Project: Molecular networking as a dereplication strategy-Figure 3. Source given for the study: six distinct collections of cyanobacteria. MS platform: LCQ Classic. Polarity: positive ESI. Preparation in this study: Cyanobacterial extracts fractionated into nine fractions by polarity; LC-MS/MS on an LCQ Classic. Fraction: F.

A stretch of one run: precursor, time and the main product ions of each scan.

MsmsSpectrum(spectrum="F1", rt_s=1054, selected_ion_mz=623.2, data=[(563.2, 100), (531.1, 40), (623.1, 26), (605.2, 16), (545.2, 16), (355.1, 15), (383.1, 15), (471.1, 12), (367.2, 10), (206.6, 10), (464.9, 9), (275.3, 7), (328.6, 6), (297.0, 6), (415.0, 6), (229.4, 6), (260.9, 6), (381.1, 6)])

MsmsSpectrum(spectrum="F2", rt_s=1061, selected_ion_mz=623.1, data=[(563.1, 100), (531.1, 32), (623.2, 32), (605.1, 18), (355.0, 12), (545.1, 12), (507.0, 10), (465.1, 10), (329.3, 8), (207.0, 8), (494.2, 8), (275.0, 8), (462.3, 7), (385.0, 5), (221.0, 5), (264.9, 5), (447.2, 5), (276.2, 5)])

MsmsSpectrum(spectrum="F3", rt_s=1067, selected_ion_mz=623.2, data=[(563.2, 100), (623.1, 25), (531.2, 24), (507.1, 16), (605.1, 15), (327.0, 13), (521.9, 13), (489.1, 12), (299.1, 12), (545.5, 12), (301.1, 12), (544.9, 12), (494.2, 11), (603.1, 8), (328.9, 8), (439.1, 8), (206.9, 8), (223.1, 7)])

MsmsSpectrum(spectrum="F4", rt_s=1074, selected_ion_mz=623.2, data=[(563.2, 100), (623.2, 39), (531.1, 31), (407.5, 18), (494.3, 15), (545.5, 14), (427.1, 9), (263.1, 8), (354.9, 8), (605.2, 8), (493.1, 7), (450.9, 7), (471.2, 7), (221.1, 7), (595.0, 7), (477.0, 7), (507.1, 6), (364.4, 6)])

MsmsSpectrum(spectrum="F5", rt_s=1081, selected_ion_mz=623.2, data=[(563.2, 100), (623.1, 40), (531.2, 36), (383.0, 17), (507.2, 16), (355.1, 15), (567.2, 15), (494.2, 14), (260.9, 10), (604.9, 10), (328.9, 10), (436.4, 10), (407.1, 9), (395.0, 9), (545.4, 8), (392.5, 8), (443.0, 7), (273.0, 7)])

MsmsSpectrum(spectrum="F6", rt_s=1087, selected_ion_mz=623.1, data=[(563.2, 100), (623.2, 43), (531.1, 30), (494.2, 22), (605.2, 14), (355.1, 14), (412.9, 13), (507.2, 13), (220.9, 10), (207.1, 10), (313.0, 9), (545.2, 7), (383.2, 7), (363.1, 7), (457.1, 7), (287.1, 6), (284.9, 6), (460.9, 6)])

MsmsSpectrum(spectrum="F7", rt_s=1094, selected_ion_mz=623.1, data=[(563.2, 100), (623.1, 36), (531.1, 23), (605.3, 19), (545.3, 12), (355.0, 12), (494.4, 11), (507.1, 8), (405.0, 8), (518.0, 7), (365.2, 7), (351.1, 6), (458.0, 6), (571.0, 6), (383.3, 5), (299.2, 5), (249.2, 5), (329.1, 5)])

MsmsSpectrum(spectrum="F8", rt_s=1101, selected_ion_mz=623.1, data=[(563.1, 100), (623.1, 54), (531.1, 34), (494.2, 23), (547.9, 17), (312.8, 17), (328.9, 15), (605.2, 13), (364.7, 12), (351.1, 11), (489.0, 11), (300.8, 10), (229.0, 10), (229.9, 10), (369.2, 10), (465.3, 10), (507.2, 9), (258.1, 9)])

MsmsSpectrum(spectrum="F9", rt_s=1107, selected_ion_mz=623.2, data=[(623.1, 100), (563.1, 90), (494.3, 84), (411.0, 37), (471.0, 25), (389.1, 23), (521.8, 23), (604.9, 23), (298.5, 23), (368.2, 21), (530.7, 21), (551.3, 20), (507.3, 19), (378.9, 19), (444.2, 19), (220.9, 17), (431.2, 17), (365.1, 16)])

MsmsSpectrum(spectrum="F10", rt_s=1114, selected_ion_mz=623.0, data=[(623.0, 100), (563.2, 79), (494.1, 36), (605.4, 24), (439.1, 18), (587.5, 16), (467.0, 16), (574.2, 16), (298.4, 16), (517.3, 14), (506.9, 14), (522.0, 13), (207.2, 12), (391.5, 12), (596.1, 12), (475.0, 11), (349.9, 10), (602.0, 10)])

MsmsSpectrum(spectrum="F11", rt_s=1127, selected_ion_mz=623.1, data=[(563.2, 100), (623.2, 63), (369.1, 23), (579.0, 23), (415.1, 19), (605.3, 18), (494.2, 16), (591.1, 15), (484.5, 14), (220.1, 14), (422.8, 13), (221.0, 13), (596.4, 13), (407.8, 13), (469.1, 12), (522.0, 12), (471.0, 12), (195.3, 11)])

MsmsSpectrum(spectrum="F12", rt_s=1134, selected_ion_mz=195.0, data=[(137.9, 100), (176.7, 15), (132.7, 13), (195.0, 12), (150.9, 11), (88.8, 6), (129.6, 4), (87.9, 2), (139.0, 1), (124.9, 1), (107.0, 1), (153.0, 1)])

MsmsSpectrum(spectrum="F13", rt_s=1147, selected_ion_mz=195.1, data=[(137.9, 100), (195.1, 18), (132.8, 14), (88.7, 8), (147.6, 5), (129.7, 3), (176.6, 3), (180.7, 2), (178.6, 2), (85.9, 2), (138.7, 2), (150.6, 1), (153.0, 1)])

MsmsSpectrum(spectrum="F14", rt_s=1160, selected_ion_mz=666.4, data=[(666.3, 100), (567.3, 13), (638.3, 9), (546.3, 9), (568.2, 3), (500.2, 3), (447.1, 2), (479.3, 2), (547.2, 2), (639.2, 1), (501.3, 1), (468.2, 1), (534.2, 1), (521.1, 1), (518.3, 1), (549.2, 1), (648.2, 1), (480.2, 1)])

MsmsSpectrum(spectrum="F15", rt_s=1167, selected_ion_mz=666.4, data=[(666.3, 100), (567.2, 15), (638.3, 11), (546.2, 8), (500.3, 4), (568.2, 3), (547.3, 3), (479.2, 2), (447.1, 2), (639.3, 2), (468.2, 2), (501.1, 2), (521.1, 2), (534.2, 1), (549.1, 1), (539.2, 1), (562.3, 1), (489.2, 1)])

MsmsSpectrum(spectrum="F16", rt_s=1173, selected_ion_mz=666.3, data=[(666.3, 100), (567.2, 14), (546.2, 10), (638.3, 10), (568.2, 6), (447.0, 2), (479.1, 2), (501.1, 2), (500.3, 2), (521.1, 2), (605.9, 1), (547.3, 1), (468.2, 1), (639.3, 1), (549.9, 1), (522.1, 1), (648.1, 1), (534.2, 1)])

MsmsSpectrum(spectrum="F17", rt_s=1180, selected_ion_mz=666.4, data=[(666.3, 100), (638.3, 14), (567.1, 12), (546.1, 8), (568.1, 8), (501.1, 3), (547.1, 3), (548.8, 3), (639.3, 2), (534.2, 2), (521.2, 2), (468.1, 2), (447.2, 2), (635.2, 2), (371.9, 1), (361.9, 1), (566.1, 1), (500.2, 1)])

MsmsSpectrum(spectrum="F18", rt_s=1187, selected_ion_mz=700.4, data=[(700.3, 100), (580.1, 11), (601.1, 9), (581.1, 8), (672.1, 6), (602.1, 5), (481.1, 5), (673.3, 5), (535.1, 5), (513.1, 3), (482.2, 3), (569.3, 2), (682.0, 2), (628.4, 2), (551.8, 2), (564.6, 2), (502.3, 2), (534.2, 2)])

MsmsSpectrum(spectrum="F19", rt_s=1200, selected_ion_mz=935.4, data=[(669.2, 100), (917.3, 99), (577.2, 69), (657.2, 59), (843.1, 54), (643.1, 46), (639.1, 33), (667.2, 30), (668.2, 26), (798.4, 25), (658.2, 20), (857.2, 18), (899.4, 16), (841.8, 16), (621.3, 14), (376.9, 14), (641.6, 13), (289.0, 13)])

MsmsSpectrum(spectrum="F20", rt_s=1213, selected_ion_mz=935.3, data=[(669.2, 100), (577.2, 82), (917.2, 75), (843.3, 32), (935.3, 29), (639.2, 27), (657.3, 21), (391.0, 19), (668.0, 18), (370.9, 17), (395.1, 14), (621.1, 14), (579.2, 13), (561.2, 12), (825.2, 11), (510.2, 10), (623.6, 10), (619.1, 10)])

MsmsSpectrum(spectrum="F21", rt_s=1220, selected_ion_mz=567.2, data=[(521.8, 100), (467.1, 94), (567.2, 39), (468.2, 27), (328.0, 21), (176.9, 14), (495.1, 6), (521.1, 4), (489.7, 3), (503.9, 3), (498.4, 2), (549.1, 2), (496.2, 2), (394.0, 2), (407.9, 2), (534.0, 2), (380.9, 2), (291.1, 1)])

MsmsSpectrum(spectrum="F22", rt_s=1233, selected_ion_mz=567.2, data=[(467.1, 100), (567.2, 51), (468.1, 29), (495.1, 11), (521.8, 11), (327.8, 5), (496.0, 3), (532.6, 2), (276.4, 2), (176.8, 2), (424.1, 2), (499.0, 2), (413.1, 1), (359.6, 1), (253.7, 1), (394.3, 1), (536.5, 1), (549.2, 1)])

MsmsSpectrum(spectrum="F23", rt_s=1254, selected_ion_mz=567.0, data=[(467.2, 100), (567.1, 30), (468.2, 27), (521.8, 19), (495.2, 14), (489.5, 3), (504.0, 3), (496.2, 2), (320.0, 1), (294.4, 1), (327.0, 1), (548.4, 1)])

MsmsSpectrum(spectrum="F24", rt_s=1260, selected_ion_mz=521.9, data=[(504.0, 100), (489.9, 90), (177.0, 34), (476.0, 4), (159.1, 3), (503.1, 3), (328.0, 3), (448.2, 2), (326.1, 2), (477.7, 1)])

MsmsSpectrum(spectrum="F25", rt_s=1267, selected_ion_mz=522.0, data=[(504.0, 100), (489.9, 85), (176.9, 23), (327.9, 6), (489.2, 5), (294.0, 3), (162.0, 1), (522.3, 1), (490.5, 1), (475.8, 1)])

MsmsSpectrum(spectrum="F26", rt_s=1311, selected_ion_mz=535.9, data=[(518.0, 100), (503.9, 99), (177.0, 22), (341.9, 14), (517.3, 1), (490.0, 1)])

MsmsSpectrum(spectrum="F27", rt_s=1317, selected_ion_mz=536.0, data=[(518.0, 100), (504.0, 90), (176.9, 21), (341.9, 13), (490.0, 2), (516.0, 1)])

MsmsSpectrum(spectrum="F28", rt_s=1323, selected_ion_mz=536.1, data=[(518.0, 100), (504.0, 97), (176.9, 20), (342.0, 18), (205.0, 8), (313.9, 3), (508.1, 3), (433.0, 2), (503.2, 1), (365.6, 1)])

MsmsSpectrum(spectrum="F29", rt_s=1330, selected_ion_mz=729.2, data=[(382.0, 100), (575.1, 45), (661.0, 35), (313.6, 31), (669.2, 22), (342.3, 20), (659.9, 19), (711.2, 18), (422.0, 16), (301.8, 13), (697.1, 12), (593.2, 11), (421.0, 11), (559.0, 10), (419.3, 10), (381.2, 9), (515.2, 9), (356.0, 7)])

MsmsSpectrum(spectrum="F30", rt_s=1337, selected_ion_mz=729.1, data=[(382.0, 100), (575.0, 43), (661.0, 32), (697.2, 27), (301.8, 26), (313.5, 26), (729.3, 22), (669.3, 21), (659.9, 20), (711.3, 19), (342.2, 18), (270.1, 14), (354.9, 13), (274.0, 9), (436.5, 9), (421.3, 8), (422.3, 8), (383.1, 7)])

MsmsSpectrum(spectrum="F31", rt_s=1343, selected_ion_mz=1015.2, data=[(911.1, 100), (825.1, 94), (653.1, 61), (729.2, 60), (739.1, 59), (815.1, 55), (643.1, 52), (901.1, 46), (567.1, 44), (1015.1, 28), (557.1, 27), (481.0, 21), (625.2, 15), (453.0, 12), (539.0, 11), (471.1, 10), (394.8, 6), (367.1, 5)])

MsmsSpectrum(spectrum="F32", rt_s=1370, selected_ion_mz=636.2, data=[(483.0, 100), (608.1, 65), (370.0, 39), (313.9, 29), (196.0, 23), (436.9, 17), (386.0, 14), (456.9, 14), (505.4, 10), (356.8, 7), (384.8, 6), (440.9, 6), (536.4, 5), (523.0, 5), (484.9, 5), (618.1, 5), (339.2, 4), (447.9, 4)])

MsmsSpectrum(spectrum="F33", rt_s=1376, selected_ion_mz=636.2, data=[(483.0, 100), (608.1, 66), (313.9, 26), (195.9, 24), (618.1, 23), (369.9, 19), (457.0, 14), (437.0, 12), (386.0, 12), (356.8, 8), (213.9, 7), (384.8, 6), (523.1, 5), (535.9, 4), (334.8, 3), (482.2, 3), (505.0, 3), (423.1, 3)])

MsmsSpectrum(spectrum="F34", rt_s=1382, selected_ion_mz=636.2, data=[(483.1, 100), (608.1, 54), (313.9, 37), (370.0, 27), (195.9, 18), (456.8, 12), (437.0, 11), (356.8, 7), (385.9, 7), (384.8, 5), (618.1, 5), (482.4, 5), (536.2, 4), (505.0, 4), (448.1, 4), (213.8, 4), (523.1, 4), (234.6, 3)])

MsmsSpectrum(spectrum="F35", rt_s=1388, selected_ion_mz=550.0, data=[(503.9, 100), (532.0, 71), (177.0, 14), (356.0, 10), (531.3, 2)])

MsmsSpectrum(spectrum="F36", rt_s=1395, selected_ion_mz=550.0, data=[(504.0, 100), (532.0, 67), (177.0, 15), (356.0, 9), (205.0, 1)])

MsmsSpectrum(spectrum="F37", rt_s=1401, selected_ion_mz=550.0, data=[(504.0, 100), (532.0, 87), (177.0, 16), (356.1, 16), (205.0, 5), (503.3, 4), (328.1, 3), (490.2, 3), (489.1, 2)])

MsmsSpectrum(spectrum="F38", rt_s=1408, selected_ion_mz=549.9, data=[(503.9, 100), (531.9, 70), (490.1, 29), (176.9, 20), (489.1, 12), (204.9, 10), (356.0, 9), (328.0, 7), (503.3, 3), (531.2, 1), (327.2, 1)])

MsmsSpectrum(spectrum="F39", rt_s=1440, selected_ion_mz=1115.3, data=[(925.2, 100), (1011.1, 94), (753.1, 80), (839.2, 78), (667.1, 58), (915.1, 55), (1001.2, 50), (829.1, 42), (1115.2, 37), (743.1, 33), (581.1, 33), (729.2, 32), (815.2, 31), (643.0, 26), (739.1, 20), (825.1, 19), (653.2, 17), (657.1, 16)])

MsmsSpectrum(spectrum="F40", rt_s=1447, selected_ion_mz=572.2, data=[(572.2, 100), (554.3, 11), (399.5, 10), (345.0, 10), (458.2, 9), (359.0, 8), (385.3, 8), (285.6, 7), (205.0, 5), (472.2, 4), (386.0, 3), (544.2, 3), (555.3, 2), (346.1, 2), (360.0, 2), (384.0, 2), (350.0, 1), (398.5, 1)])

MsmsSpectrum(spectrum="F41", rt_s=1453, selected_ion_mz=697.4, data=[(697.3, 100), (487.2, 22), (387.1, 13), (600.2, 6), (612.3, 6), (502.2, 6), (665.2, 3), (488.2, 3), (388.1, 2), (485.1, 2), (613.4, 2), (258.3, 2), (486.6, 2), (512.3, 1), (582.2, 1), (433.2, 1), (545.2, 1), (333.0, 1)])

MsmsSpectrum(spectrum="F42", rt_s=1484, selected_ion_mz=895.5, data=[(895.5, 100), (700.4, 12), (744.4, 8), (701.4, 7), (792.2, 5), (597.2, 5), (584.1, 4), (471.2, 3), (679.2, 3), (728.3, 2), (745.4, 2), (585.3, 2), (793.2, 2), (697.3, 2), (444.0, 2), (813.5, 2), (811.4, 2), (729.3, 2)])

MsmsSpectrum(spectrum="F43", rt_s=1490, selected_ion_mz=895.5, data=[(895.4, 100), (700.4, 12), (597.3, 6), (701.3, 6), (744.4, 6), (584.2, 4), (745.4, 4), (556.3, 3), (471.2, 3), (444.1, 2), (587.3, 2), (792.3, 2), (710.2, 2), (679.2, 2), (484.1, 2), (708.3, 2), (371.2, 1), (598.3, 1)])

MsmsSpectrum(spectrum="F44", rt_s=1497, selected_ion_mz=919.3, data=[(603.1, 100), (859.3, 30), (663.1, 14), (919.3, 12), (543.1, 4), (387.5, 3), (471.1, 3), (265.0, 1), (604.1, 1), (407.0, 1), (602.4, 1), (319.0, 1), (860.2, 1)])

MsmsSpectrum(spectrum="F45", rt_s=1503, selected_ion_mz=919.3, data=[(603.1, 100), (859.3, 31), (919.2, 16), (663.2, 9), (604.1, 4), (471.2, 4), (543.1, 3), (387.6, 2), (662.5, 2), (279.0, 2), (860.1, 2), (319.3, 1), (602.5, 1), (664.2, 1)])

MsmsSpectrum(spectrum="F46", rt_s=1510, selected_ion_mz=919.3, data=[(603.1, 100), (859.3, 35), (919.3, 14), (663.1, 12), (543.1, 5), (471.1, 3), (604.0, 2), (387.5, 1), (310.9, 1), (265.1, 1)])

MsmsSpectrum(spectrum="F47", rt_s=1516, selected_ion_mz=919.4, data=[(603.1, 100), (859.3, 42), (919.2, 16), (663.2, 13), (543.2, 6), (604.2, 5), (471.1, 5), (387.1, 2), (602.4, 1), (319.3, 1)])

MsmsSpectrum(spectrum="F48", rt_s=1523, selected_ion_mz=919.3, data=[(603.1, 100), (859.3, 44), (919.3, 21), (663.2, 11), (543.0, 6), (471.0, 5), (604.2, 2), (664.0, 1), (387.6, 1), (407.0, 1), (602.4, 1), (891.9, 1), (319.1, 1), (860.3, 1), (265.0, 1)])

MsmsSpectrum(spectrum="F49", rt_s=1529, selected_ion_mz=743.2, data=[(396.1, 100), (436.2, 72), (589.2, 71), (313.6, 32), (683.2, 30), (370.0, 28), (435.4, 27), (395.5, 22), (743.4, 21), (410.4, 17), (665.2, 15), (711.1, 12), (369.2, 12), (463.1, 11), (725.2, 10), (529.0, 9), (651.2, 9), (397.0, 8)])

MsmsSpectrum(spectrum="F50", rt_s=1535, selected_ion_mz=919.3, data=[(603.1, 100), (859.3, 66), (919.3, 16), (663.2, 12), (543.1, 5), (604.2, 2), (664.2, 2), (471.1, 2), (279.0, 1), (860.3, 1), (387.5, 1)])

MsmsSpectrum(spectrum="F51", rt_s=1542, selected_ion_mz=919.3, data=[(603.1, 100), (859.3, 85), (919.3, 15), (663.1, 10), (543.2, 6), (471.0, 4), (604.2, 4), (860.3, 3), (387.6, 2), (799.3, 2), (858.7, 1), (664.0, 1)])

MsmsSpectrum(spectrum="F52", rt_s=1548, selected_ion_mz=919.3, data=[(603.1, 100), (859.3, 81), (919.3, 15), (663.1, 11), (543.1, 6), (471.2, 5), (604.1, 4), (860.2, 3), (319.4, 2), (387.3, 2), (799.1, 2), (602.3, 1), (278.9, 1)])

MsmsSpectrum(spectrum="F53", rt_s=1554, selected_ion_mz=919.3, data=[(603.1, 100), (859.3, 80), (919.2, 24), (663.1, 12), (543.0, 7), (471.1, 6), (799.4, 2), (386.8, 2), (264.9, 1), (664.2, 1)])

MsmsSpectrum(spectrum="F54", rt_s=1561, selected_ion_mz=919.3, data=[(603.1, 100), (859.3, 88), (919.3, 35), (663.1, 17), (471.0, 8), (604.2, 6), (543.3, 5), (860.2, 2), (387.6, 2), (386.9, 1), (319.3, 1), (265.1, 1), (664.2, 1), (537.5, 1), (300.3, 1)])

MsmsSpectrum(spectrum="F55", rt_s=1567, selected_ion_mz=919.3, data=[(859.3, 100), (603.1, 100), (919.4, 41), (663.1, 15), (471.1, 8), (543.2, 6), (604.1, 4), (664.2, 2), (860.3, 2), (387.4, 1), (890.6, 1), (346.9, 1), (386.8, 1)])

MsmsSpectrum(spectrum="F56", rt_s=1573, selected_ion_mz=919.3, data=[(859.2, 100), (603.1, 98), (919.3, 42), (663.1, 13), (471.1, 6), (543.1, 5), (604.2, 4), (387.5, 2), (347.0, 2), (860.4, 1), (472.5, 1), (406.9, 1)])

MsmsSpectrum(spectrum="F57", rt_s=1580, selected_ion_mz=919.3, data=[(859.3, 100), (603.2, 92), (919.3, 30), (663.1, 10), (471.2, 6), (543.1, 5), (604.2, 4), (860.4, 3), (664.3, 2), (387.5, 2), (470.6, 1), (799.3, 1), (265.0, 1)])

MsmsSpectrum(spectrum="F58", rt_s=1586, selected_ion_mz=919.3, data=[(859.3, 100), (603.1, 98), (919.4, 23), (663.2, 12), (471.1, 7), (543.1, 5), (860.4, 4), (387.5, 2), (604.2, 2), (327.1, 1), (406.9, 1), (347.0, 1)])

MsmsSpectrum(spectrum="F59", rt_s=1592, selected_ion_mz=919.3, data=[(859.3, 100), (603.2, 81), (919.3, 27), (663.2, 11), (471.1, 5), (543.2, 5), (604.2, 5), (860.3, 3), (664.2, 2), (319.4, 2), (387.7, 2), (631.3, 1), (406.9, 1)])

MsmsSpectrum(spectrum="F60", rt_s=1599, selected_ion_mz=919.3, data=[(859.3, 100), (603.1, 76), (919.4, 26), (663.3, 10), (471.0, 3), (543.1, 3), (604.2, 2), (265.0, 1), (346.8, 1), (664.2, 1)])
